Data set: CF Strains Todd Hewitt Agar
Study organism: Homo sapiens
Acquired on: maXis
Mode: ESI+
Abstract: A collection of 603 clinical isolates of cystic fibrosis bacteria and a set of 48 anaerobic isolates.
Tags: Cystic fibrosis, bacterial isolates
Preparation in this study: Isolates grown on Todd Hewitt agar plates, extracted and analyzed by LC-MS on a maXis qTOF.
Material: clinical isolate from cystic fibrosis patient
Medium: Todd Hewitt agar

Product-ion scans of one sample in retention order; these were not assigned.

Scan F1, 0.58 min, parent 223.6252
(112.0726 | 15)
(120.0813 | 9)
(125.0706 | 52)
(130.0677 | 11)
(135.0438 | 13)
(153.0625 | 11)
(154.0730 | 27)
(179.0587 | 15)
(181.1339 | 13)
(209.1289 | 100)

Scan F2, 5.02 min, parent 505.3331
(84.0786 | 19)
(101.1063 | 19)
(115.0832 | 20)
(197.1212 | 20)
(204.9026 | 18)
(226.1518 | 41)
(287.0439 | 20)
(327.2843 | 20)
(384.0409 | 20)
(505.3316 | 100)

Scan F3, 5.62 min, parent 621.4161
(70.8910 | 14)
(106.0505 | 15)
(211.1007 | 16)
(293.3423 | 19)
(300.9841 | 16)
(379.0042 | 15)
(452.1674 | 14)
(493.0672 | 16)
(610.9827 | 16)
(621.4180 | 100)

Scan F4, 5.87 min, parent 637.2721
(45.9013 | 15)
(86.0550 | 14)
(123.1178 | 17)
(135.1129 | 13)
(231.1452 | 13)
(237.2251 | 18)
(311.2545 | 100)
(312.2567 | 18)
(313.2783 | 13)
(373.9477 | 14)

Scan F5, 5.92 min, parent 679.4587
(149.0087 | 12)
(168.9923 | 9)
(190.9519 | 9)
(223.1540 | 11)
(257.2068 | 11)
(260.9312 | 9)
(278.9381 | 11)
(311.2628 | 9)
(437.1837 | 12)
(679.4561 | 100)

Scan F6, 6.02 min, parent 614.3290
(121.1016 | 11)
(237.2193 | 10)
(239.9922 | 8)
(268.0730 | 8)
(286.0655 | 7)
(311.2576 | 100)
(312.2625 | 19)
(313.2682 | 12)
(348.1606 | 7)
(349.9173 | 8)

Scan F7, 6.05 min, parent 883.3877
(107.9653 | 13)
(137.0270 | 13)
(273.0859 | 15)
(311.2589 | 14)
(390.9244 | 14)
(453.1850 | 100)
(454.1928 | 28)
(606.9860 | 13)
(611.0972 | 15)
(723.0782 | 13)

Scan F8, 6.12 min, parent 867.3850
(394.1925 | 4)
(437.1958 | 31)
(438.1956 | 4)
(450.0768 | 3)
(453.1664 | 100)
(454.1698 | 23)
(455.1738 | 10)
(456.1733 | 6)
(467.9946 | 4)
(744.6491 | 4)

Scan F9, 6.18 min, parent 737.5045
(163.9853 | 14)
(284.1581 | 14)
(311.2601 | 15)
(344.1879 | 13)
(357.1120 | 13)
(437.1952 | 37)
(496.2392 | 20)
(610.3057 | 14)
(617.2845 | 14)
(737.4962 | 100)

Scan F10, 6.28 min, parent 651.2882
(80.0413 | 18)
(97.0597 | 15)
(100.9883 | 15)
(229.0463 | 18)
(234.9767 | 17)
(247.0593 | 17)
(311.2581 | 18)
(325.2726 | 100)
(326.2731 | 47)
(447.1998 | 14)

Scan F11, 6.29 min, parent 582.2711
(202.9888 | 11)
(335.0908 | 20)
(429.1718 | 18)
(447.1823 | 100)
(448.1838 | 30)
(449.1853 | 15)
(451.1787 | 12)
(462.2028 | 11)
(493.2216 | 11)
(521.2180 | 19)

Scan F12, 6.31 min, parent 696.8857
(310.9600 | 20)
(311.2569 | 76)
(312.2606 | 18)
(434.2645 | 27)
(435.2739 | 15)
(451.5376 | 14)
(452.2776 | 100)
(453.2784 | 33)
(474.2599 | 26)
(549.1269 | 17)

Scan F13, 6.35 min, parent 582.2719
(135.1139 | 16)
(237.2287 | 16)
(337.0594 | 19)
(414.2478 | 15)
(447.1819 | 100)
(447.2444 | 15)
(448.1794 | 34)
(465.1931 | 18)
(490.2206 | 20)
(498.3839 | 15)

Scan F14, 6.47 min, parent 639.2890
(193.1584 | 13)
(289.0885 | 12)
(291.0183 | 13)
(299.1593 | 14)
(311.2647 | 15)
(313.2714 | 100)
(314.2739 | 32)
(337.6653 | 12)
(381.9943 | 12)
(462.1734 | 14)

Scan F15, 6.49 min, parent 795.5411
(123.9420 | 10)
(223.0082 | 9)
(254.0092 | 11)
(325.2769 | 10)
(346.9559 | 11)
(358.8307 | 9)
(504.2276 | 12)
(779.0628 | 9)
(791.5861 | 9)
(795.5426 | 100)

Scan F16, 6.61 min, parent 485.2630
(120.9647 | 16)
(195.0013 | 6)
(325.2716 | 23)
(326.2807 | 9)
(427.2188 | 15)
(428.2243 | 6)
(443.1795 | 6)
(445.2327 | 100)
(446.2352 | 12)
(461.1941 | 17)

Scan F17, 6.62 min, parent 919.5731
(216.0671 | 20)
(313.2736 | 100)
(314.2735 | 51)
(325.2757 | 42)
(326.2759 | 20)
(448.2815 | 20)
(454.2923 | 46)
(466.2914 | 84)
(467.2883 | 34)
(510.2582 | 17)

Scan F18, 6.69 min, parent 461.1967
(143.0940 | 11)
(161.0960 | 13)
(216.0626 | 14)
(258.9277 | 11)
(294.2752 | 18)
(296.1068 | 11)
(325.2716 | 100)
(325.3122 | 14)
(326.2738 | 32)
(367.1058 | 11)

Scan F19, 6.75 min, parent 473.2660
(145.9953 | 9)
(169.1703 | 8)
(189.0553 | 9)
(262.0204 | 14)
(275.1192 | 9)
(313.2740 | 18)
(380.0653 | 9)
(415.2203 | 31)
(433.2314 | 100)
(434.2421 | 16)

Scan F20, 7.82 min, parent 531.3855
(176.0675 | 13)
(181.0755 | 10)
(241.0003 | 11)
(290.9203 | 10)
(312.9199 | 10)
(343.2242 | 12)
(429.1682 | 12)
(500.2230 | 10)
(523.1553 | 10)
(531.3900 | 100)

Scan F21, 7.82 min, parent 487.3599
(90.9735 | 12)
(138.1229 | 7)
(140.9549 | 8)
(164.9389 | 10)
(176.0602 | 9)
(216.9583 | 10)
(279.0576 | 9)
(386.2102 | 8)
(423.2624 | 7)
(487.3591 | 100)

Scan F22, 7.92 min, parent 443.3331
(102.0901 | 11)
(104.9073 | 11)
(110.0698 | 13)
(147.9137 | 12)
(216.1448 | 15)
(283.2590 | 11)
(284.2652 | 15)
(307.0257 | 13)
(441.3524 | 13)
(443.3338 | 100)

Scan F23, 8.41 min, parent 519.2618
(184.9835 | 12)
(186.9435 | 13)
(251.0418 | 17)
(307.1136 | 15)
(312.9520 | 13)
(349.2781 | 14)
(363.1705 | 18)
(364.1773 | 15)
(459.2218 | 13)
(519.2619 | 100)

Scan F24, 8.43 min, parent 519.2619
(139.8713 | 14)
(163.0322 | 16)
(282.1446 | 14)
(283.1673 | 15)
(297.1653 | 15)
(300.0646 | 14)
(363.1700 | 13)
(364.2022 | 16)
(399.1982 | 14)
(519.2600 | 100)

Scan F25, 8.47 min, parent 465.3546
(102.0923 | 17)
(137.0503 | 12)
(187.1744 | 12)
(221.1363 | 14)
(257.0539 | 12)
(264.1814 | 11)
(311.2953 | 23)
(343.1379 | 14)
(353.2262 | 14)
(465.3555 | 100)

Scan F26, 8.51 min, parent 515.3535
(184.8886 | 12)
(222.1513 | 14)
(251.0417 | 16)
(307.1121 | 13)
(308.1068 | 13)
(349.2667 | 13)
(424.1585 | 12)
(469.3170 | 11)
(509.4240 | 12)
(515.3538 | 100)

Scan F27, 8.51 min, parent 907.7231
(242.2813 | 12)
(247.1682 | 10)
(270.9775 | 11)
(465.3573 | 100)
(465.4070 | 19)
(466.3559 | 31)
(466.4424 | 10)
(519.3519 | 10)
(599.7884 | 10)
(608.4020 | 10)

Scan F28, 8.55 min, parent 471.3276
(137.1270 | 12)
(162.0740 | 10)
(175.0118 | 12)
(251.0481 | 20)
(307.1124 | 18)
(363.1856 | 11)
(469.3153 | 15)
(469.3898 | 10)
(469.4717 | 11)
(471.3282 | 100)

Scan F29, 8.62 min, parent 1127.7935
(133.9883 | 12)
(460.7038 | 11)
(465.1367 | 10)
(465.3540 | 100)
(465.4091 | 10)
(466.3567 | 36)
(467.3497 | 11)
(549.4625 | 11)
(578.5510 | 10)
(692.5299 | 12)

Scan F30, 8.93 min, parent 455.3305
(102.0599 | 13)
(140.0921 | 13)
(179.1782 | 16)
(184.8841 | 15)
(194.1181 | 13)
(231.1529 | 11)
(235.9499 | 11)
(314.7506 | 14)
(411.2710 | 14)
(455.3345 | 100)
